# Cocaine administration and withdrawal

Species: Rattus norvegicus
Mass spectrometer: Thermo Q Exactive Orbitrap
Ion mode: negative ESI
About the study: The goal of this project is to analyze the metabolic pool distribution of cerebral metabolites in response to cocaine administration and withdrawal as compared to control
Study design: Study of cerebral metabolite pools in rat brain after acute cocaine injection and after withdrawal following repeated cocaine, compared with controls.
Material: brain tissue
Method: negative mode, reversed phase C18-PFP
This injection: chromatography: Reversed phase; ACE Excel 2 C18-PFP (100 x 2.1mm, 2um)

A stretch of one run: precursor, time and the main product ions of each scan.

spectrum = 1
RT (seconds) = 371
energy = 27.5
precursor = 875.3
# Peak m/z,rel_int
712.6,3
726.6,100
727.6,45
739.6,5
741.6,37
742.7,20
743.8,8
752.6,11
753.7,9
798.6,2
811.7,5
812.7,3

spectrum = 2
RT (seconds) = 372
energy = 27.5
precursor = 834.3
# Peak m/z,rel_int
392.5,29
474.4,14
687.6,22
699.7,20
700.6,69
701.6,26
711.6,10
713.6,100
714.6,13
741.8,13
742.8,58
743.7,25
771.7,12
772.7,43

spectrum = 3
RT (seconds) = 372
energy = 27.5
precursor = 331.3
# Peak m/z,rel_int
313.3,100
314.3,15
331.3,4

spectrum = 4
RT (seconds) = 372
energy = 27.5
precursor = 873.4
# Peak m/z,rel_int
726.1,3
726.8,15
741.6,100
752.6,3
811.7,3

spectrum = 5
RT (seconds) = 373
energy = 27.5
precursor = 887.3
# Peak m/z,rel_int
738.6,36
739.6,54
755.7,6
763.4,4
764.4,31
765.6,95
766.6,26
809.5,16
823.7,95
824.6,100
825.9,26
826.9,28
827.8,5
868.6,4

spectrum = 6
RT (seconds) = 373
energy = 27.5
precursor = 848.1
# Peak m/z,rel_int
662.5,15
685.6,13
686.6,9
700.6,100
714.7,11
726.7,16
785.7,13
786.6,28
787.6,18
797.7,18
798.7,8
810.7,10
828.6,12
829.5,11

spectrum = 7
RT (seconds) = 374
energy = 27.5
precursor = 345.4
# Peak m/z,rel_int
313.3,100
314.3,22
331.3,6

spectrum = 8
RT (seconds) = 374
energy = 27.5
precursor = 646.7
# Peak m/z,rel_int
263.3,18
364.4,35
365.4,59
390.4,100
391.4,27
392.5,20
406.4,21
598.7,19
614.7,42
615.9,28
616.7,86
617.7,35
627.6,41
628.6,21

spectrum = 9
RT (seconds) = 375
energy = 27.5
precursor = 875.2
# Peak m/z,rel_int
712.7,2
726.7,100
727.8,43
739.5,4
741.6,26
742.6,14
743.6,6
752.6,16
753.6,8
811.7,7
812.7,2

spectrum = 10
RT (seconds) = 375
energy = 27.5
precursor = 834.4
# Peak m/z,rel_int
392.4,10
393.5,5
474.5,9
648.6,5
687.5,22
700.6,14
701.6,7
713.5,100
714.7,16
742.7,12
743.7,7
757.4,20
771.7,8
772.6,40

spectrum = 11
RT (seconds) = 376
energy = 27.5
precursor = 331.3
# Peak m/z,rel_int
313.3,100
314.3,18
331.3,4

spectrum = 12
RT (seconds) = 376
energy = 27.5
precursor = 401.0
# Peak m/z,rel_int
294.9,77
295.9,5
400.9,100

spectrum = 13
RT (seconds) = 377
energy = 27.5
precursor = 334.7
# Peak m/z,rel_int
294.9,100
296.0,3
315.3,4

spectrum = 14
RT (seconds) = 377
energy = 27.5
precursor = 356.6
# Peak m/z,rel_int
294.9,100
295.8,2
305.7,2
310.9,10
311.8,18
312.5,76
334.0,3
337.0,6
337.9,7
338.8,2

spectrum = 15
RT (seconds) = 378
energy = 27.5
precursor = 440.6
# Peak m/z,rel_int
334.9,7
377.8,6
378.7,18
396.1,3
396.9,4
398.1,3
400.9,100
402.0,4
419.1,3
427.8,2
431.0,6

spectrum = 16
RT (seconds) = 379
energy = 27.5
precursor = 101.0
# Peak m/z,rel_int
57.0,14
71.0,1
101.1,100

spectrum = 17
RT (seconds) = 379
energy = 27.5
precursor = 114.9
# Peak m/z,rel_int
71.0,10
97.0,1
115.0,100

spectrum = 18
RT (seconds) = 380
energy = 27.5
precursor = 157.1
# Peak m/z,rel_int
59.1,1
70.9,1
111.2,1
112.1,1
113.0,9
120.0,1
121.1,1
125.0,1
127.0,1
129.0,1
138.0,1
139.0,7
157.0,100

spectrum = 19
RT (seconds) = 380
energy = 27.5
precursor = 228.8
# Peak m/z,rel_int
138.0,2
156.9,3
166.9,8
184.7,80
188.8,100
197.1,4
209.9,4
210.8,7

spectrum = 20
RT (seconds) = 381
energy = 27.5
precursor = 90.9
# Peak m/z,rel_int
59.0,3
71.0,3
89.0,2
90.9,100

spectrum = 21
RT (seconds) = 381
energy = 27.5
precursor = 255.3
# Peak m/z,rel_int
211.0,9
236.9,100
237.9,4
245.4,2
255.1,20

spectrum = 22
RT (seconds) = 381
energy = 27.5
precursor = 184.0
# Peak m/z,rel_int
89.0,40
101.1,24
108.9,29
113.0,12
125.1,18
126.8,8
137.0,6
138.4,11
139.1,100
140.0,23
141.0,18
149.1,6
164.9,77
165.8,10

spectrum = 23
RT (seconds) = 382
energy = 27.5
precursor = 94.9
# Peak m/z,rel_int
94.2,9
94.9,100

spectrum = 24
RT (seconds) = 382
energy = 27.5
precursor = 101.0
# Peak m/z,rel_int
57.0,13
82.0,1
101.0,100

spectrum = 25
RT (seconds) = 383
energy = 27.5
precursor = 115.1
# Peak m/z,rel_int
70.9,2
96.9,1
114.9,100

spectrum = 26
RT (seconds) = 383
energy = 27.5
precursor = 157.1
# Peak m/z,rel_int
86.1,1
98.1,1
99.0,1
110.9,2
112.0,1
113.0,6
127.0,1
129.9,1
139.0,7
157.0,100

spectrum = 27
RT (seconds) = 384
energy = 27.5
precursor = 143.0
# Peak m/z,rel_int
87.0,1
99.1,3
101.0,1
103.1,1
114.1,1
123.0,1
125.0,3
143.1,100

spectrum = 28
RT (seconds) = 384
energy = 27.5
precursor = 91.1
# Peak m/z,rel_int
59.0,3
71.0,7
89.0,4
90.9,100

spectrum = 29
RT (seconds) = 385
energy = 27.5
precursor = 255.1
# Peak m/z,rel_int
235.9,5
236.9,100
237.9,4
246.0,3
255.2,12

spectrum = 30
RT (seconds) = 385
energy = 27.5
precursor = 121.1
# Peak m/z,rel_int
76.9,4
92.9,1
120.9,100

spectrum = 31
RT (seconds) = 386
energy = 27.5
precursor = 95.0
# Peak m/z,rel_int
94.3,7
94.9,100

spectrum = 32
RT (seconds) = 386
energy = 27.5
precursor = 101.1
# Peak m/z,rel_int
57.0,4
73.0,1
100.9,100

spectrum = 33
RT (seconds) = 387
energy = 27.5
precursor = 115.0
# Peak m/z,rel_int
70.9,2
97.0,2
115.0,100

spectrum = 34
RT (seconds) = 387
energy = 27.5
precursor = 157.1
# Peak m/z,rel_int
59.0,1
70.9,2
95.1,1
101.0,1
111.0,2
111.9,1
113.1,8
127.1,1
129.0,1
138.1,3
139.0,9
157.0,100

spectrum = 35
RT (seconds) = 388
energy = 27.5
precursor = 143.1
# Peak m/z,rel_int
97.1,1
99.0,2
99.9,1
114.0,2
125.1,4
143.0,100

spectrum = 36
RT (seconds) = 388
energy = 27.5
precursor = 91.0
# Peak m/z,rel_int
59.0,4
70.9,7
89.0,3
91.0,100

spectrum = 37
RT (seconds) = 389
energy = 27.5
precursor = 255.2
# Peak m/z,rel_int
210.9,2
236.1,16
236.9,100
237.8,5
255.0,22

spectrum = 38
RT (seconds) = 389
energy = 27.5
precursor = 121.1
# Peak m/z,rel_int
77.0,5
101.1,1
121.0,100

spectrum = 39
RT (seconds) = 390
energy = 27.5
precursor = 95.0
# Peak m/z,rel_int
94.1,3
94.9,100

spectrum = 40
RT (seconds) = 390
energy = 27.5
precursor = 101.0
# Peak m/z,rel_int
56.9,3
101.0,100

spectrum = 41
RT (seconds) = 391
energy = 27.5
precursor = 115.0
# Peak m/z,rel_int
70.9,2
97.0,1
115.0,100

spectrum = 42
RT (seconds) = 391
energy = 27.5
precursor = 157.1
# Peak m/z,rel_int
59.0,1
111.0,1
111.9,2
113.0,7
129.9,1
138.3,2
139.0,3
157.0,100

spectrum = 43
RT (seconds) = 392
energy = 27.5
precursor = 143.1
# Peak m/z,rel_int
99.1,6
99.9,1
101.9,1
113.1,1
114.2,2
125.0,5
143.1,100

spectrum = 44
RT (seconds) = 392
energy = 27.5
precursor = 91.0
# Peak m/z,rel_int
59.0,4
71.0,4
89.0,3
91.1,100

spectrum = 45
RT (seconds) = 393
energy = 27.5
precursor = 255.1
# Peak m/z,rel_int
197.0,3
211.0,6
236.2,14
236.9,100
238.0,5
245.8,8
255.1,12

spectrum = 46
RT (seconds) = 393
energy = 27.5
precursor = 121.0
# Peak m/z,rel_int
77.1,4
93.0,1
120.9,100

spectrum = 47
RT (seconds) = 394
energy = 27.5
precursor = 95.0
# Peak m/z,rel_int
94.0,3
94.9,100

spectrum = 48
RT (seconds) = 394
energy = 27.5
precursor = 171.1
# Peak m/z,rel_int
84.9,1
96.9,4
109.0,2
112.9,2
124.1,3
125.1,8
126.1,6
127.0,26
139.1,2
141.4,2
152.1,2
153.1,21
154.1,3
171.2,100

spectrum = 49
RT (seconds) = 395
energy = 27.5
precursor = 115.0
# Peak m/z,rel_int
59.0,1
71.0,2
96.9,1
114.9,100

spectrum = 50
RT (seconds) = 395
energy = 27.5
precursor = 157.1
# Peak m/z,rel_int
84.9,1
87.0,1
101.1,1
113.0,9
114.0,1
128.0,1
138.9,7
157.0,100

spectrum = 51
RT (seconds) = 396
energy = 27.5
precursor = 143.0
# Peak m/z,rel_int
98.0,1
99.2,4
101.8,2
112.9,1
114.1,1
115.1,1
125.0,4
143.0,100

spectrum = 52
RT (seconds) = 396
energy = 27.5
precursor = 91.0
# Peak m/z,rel_int
59.1,4
71.0,6
89.0,3
91.0,100

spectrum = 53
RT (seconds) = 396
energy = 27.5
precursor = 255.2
# Peak m/z,rel_int
210.9,6
236.2,15
236.9,100
238.0,4
245.9,16
246.9,4
255.1,30

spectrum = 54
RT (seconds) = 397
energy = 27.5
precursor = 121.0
# Peak m/z,rel_int
77.0,3
93.1,1
101.0,1
120.9,100

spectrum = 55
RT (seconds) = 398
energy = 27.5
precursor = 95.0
# Peak m/z,rel_int
94.2,6
94.9,100

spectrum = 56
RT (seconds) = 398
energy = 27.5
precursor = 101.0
# Peak m/z,rel_int
57.0,2
72.9,1
101.0,100

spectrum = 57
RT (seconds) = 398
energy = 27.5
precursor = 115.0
# Peak m/z,rel_int
71.1,2
97.0,2
115.1,100

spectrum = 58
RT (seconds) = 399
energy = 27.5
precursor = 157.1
# Peak m/z,rel_int
101.0,1
113.0,8
114.8,1
127.1,2
129.0,1
138.0,1
139.0,6
140.0,1
149.1,1
157.0,100

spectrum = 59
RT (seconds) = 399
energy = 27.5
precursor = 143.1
# Peak m/z,rel_int
86.9,1
99.0,4
125.0,4
143.0,100

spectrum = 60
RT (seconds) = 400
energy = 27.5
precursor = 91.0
# Peak m/z,rel_int
58.9,6
70.9,5
89.0,3
91.0,100

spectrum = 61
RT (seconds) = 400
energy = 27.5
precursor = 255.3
# Peak m/z,rel_int
113.1,3
167.3,2
193.2,4
210.4,6
211.0,4
212.1,3
236.9,100
238.0,9
241.2,3
246.0,8
246.9,3
247.6,5
255.0,14

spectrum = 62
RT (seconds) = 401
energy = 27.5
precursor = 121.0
# Peak m/z,rel_int
77.1,4
121.0,100

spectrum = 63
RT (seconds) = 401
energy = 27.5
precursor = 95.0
# Peak m/z,rel_int
94.9,100

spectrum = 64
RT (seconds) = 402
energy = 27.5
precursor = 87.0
# Peak m/z,rel_int
87.0,100

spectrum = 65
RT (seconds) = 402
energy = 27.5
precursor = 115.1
# Peak m/z,rel_int
70.9,2
96.8,1
115.0,100

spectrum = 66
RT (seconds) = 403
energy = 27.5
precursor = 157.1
# Peak m/z,rel_int
85.0,1
87.1,1
111.3,1
112.1,1
113.0,7
128.0,1
130.2,1
138.0,1
138.9,5
157.0,100

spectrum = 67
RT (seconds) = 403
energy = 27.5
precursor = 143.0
# Peak m/z,rel_int
96.0,1
99.0,5
99.9,1
113.0,1
114.1,1
115.1,1
124.9,7
143.0,100

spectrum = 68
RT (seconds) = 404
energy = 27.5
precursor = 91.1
# Peak m/z,rel_int
59.0,6
71.0,9
89.0,4
91.0,100

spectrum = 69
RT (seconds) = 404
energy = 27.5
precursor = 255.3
# Peak m/z,rel_int
193.0,4
197.0,2
199.0,3
210.3,6
211.1,6
220.2,3
225.2,2
235.9,9
237.0,100
237.9,10
239.9,4
245.6,6
246.6,9
254.9,38

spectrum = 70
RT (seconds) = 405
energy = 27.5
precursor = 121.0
# Peak m/z,rel_int
77.0,3
121.0,100

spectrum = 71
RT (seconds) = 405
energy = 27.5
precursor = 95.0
# Peak m/z,rel_int
93.9,4
94.9,100

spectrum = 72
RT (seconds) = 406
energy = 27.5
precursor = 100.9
# Peak m/z,rel_int
56.9,2
73.0,1
100.9,100

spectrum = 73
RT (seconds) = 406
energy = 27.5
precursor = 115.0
# Peak m/z,rel_int
71.0,1
96.8,2
114.9,100

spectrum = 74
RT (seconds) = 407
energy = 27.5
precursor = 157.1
# Peak m/z,rel_int
79.0,1
85.0,1
101.1,1
111.0,1
112.9,4
114.1,1
129.1,1
137.9,3
139.0,5
157.1,100

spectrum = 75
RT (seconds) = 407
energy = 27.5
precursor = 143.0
# Peak m/z,rel_int
99.0,3
99.8,1
115.0,1
125.1,2
143.1,100

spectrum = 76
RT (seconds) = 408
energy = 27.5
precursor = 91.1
# Peak m/z,rel_int
59.0,7
71.0,6
89.0,4
91.0,100

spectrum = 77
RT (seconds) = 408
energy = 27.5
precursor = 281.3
# Peak m/z,rel_int
141.0,26
217.0,29
223.5,14
224.8,81
236.8,46
243.9,19
251.9,12
259.0,21
261.8,21
263.0,48
271.2,100
271.8,51
272.9,40
279.7,20

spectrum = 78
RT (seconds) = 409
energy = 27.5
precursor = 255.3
# Peak m/z,rel_int
167.1,3
199.1,3
210.1,4
211.1,8
235.9,9
236.9,100
238.1,6
246.0,9
247.0,4
255.1,19

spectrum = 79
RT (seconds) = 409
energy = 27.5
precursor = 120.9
# Peak m/z,rel_int
77.0,4
101.1,1
120.9,100

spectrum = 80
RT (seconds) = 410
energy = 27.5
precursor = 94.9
# Peak m/z,rel_int
93.9,4
94.9,100

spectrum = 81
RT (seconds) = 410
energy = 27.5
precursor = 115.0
# Peak m/z,rel_int
59.0,1
70.9,1
97.0,1
114.9,100

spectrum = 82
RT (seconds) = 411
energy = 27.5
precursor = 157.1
# Peak m/z,rel_int
95.0,1
99.1,1
111.0,2
112.3,2
112.9,7
128.4,1
129.0,1
139.1,4
157.0,100

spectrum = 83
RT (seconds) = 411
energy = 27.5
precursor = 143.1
# Peak m/z,rel_int
98.5,2
99.2,2
100.0,2
112.0,1
113.9,1
124.8,3
126.0,1
143.0,100

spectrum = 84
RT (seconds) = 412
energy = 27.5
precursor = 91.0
# Peak m/z,rel_int
59.1,3
70.9,6
88.9,3
90.9,100

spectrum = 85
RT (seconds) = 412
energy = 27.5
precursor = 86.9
# Peak m/z,rel_int
87.0,100

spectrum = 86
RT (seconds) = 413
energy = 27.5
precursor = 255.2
# Peak m/z,rel_int
123.1,3
167.1,3
195.2,4
211.0,15
237.0,100
237.9,11
245.9,18
246.7,20
255.4,17

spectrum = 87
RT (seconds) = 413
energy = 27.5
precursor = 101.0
# Peak m/z,rel_int
57.0,1
101.0,100

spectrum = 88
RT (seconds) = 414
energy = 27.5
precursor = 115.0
# Peak m/z,rel_int
70.9,2
115.0,100

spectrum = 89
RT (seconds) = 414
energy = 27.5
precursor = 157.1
# Peak m/z,rel_int
101.0,1
111.1,1
113.0,8
127.1,1
129.0,1
138.0,1
138.9,3
157.0,100

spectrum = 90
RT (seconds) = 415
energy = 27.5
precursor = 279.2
# Peak m/z,rel_int
179.0,9
182.0,20
222.0,9
233.2,8
235.2,30
246.8,11
251.0,9
257.1,38
259.9,45
260.8,100
262.0,36
270.0,98
270.9,54
278.9,41

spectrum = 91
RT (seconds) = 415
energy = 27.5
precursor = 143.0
# Peak m/z,rel_int
99.0,4
114.1,1
125.0,5
143.0,100
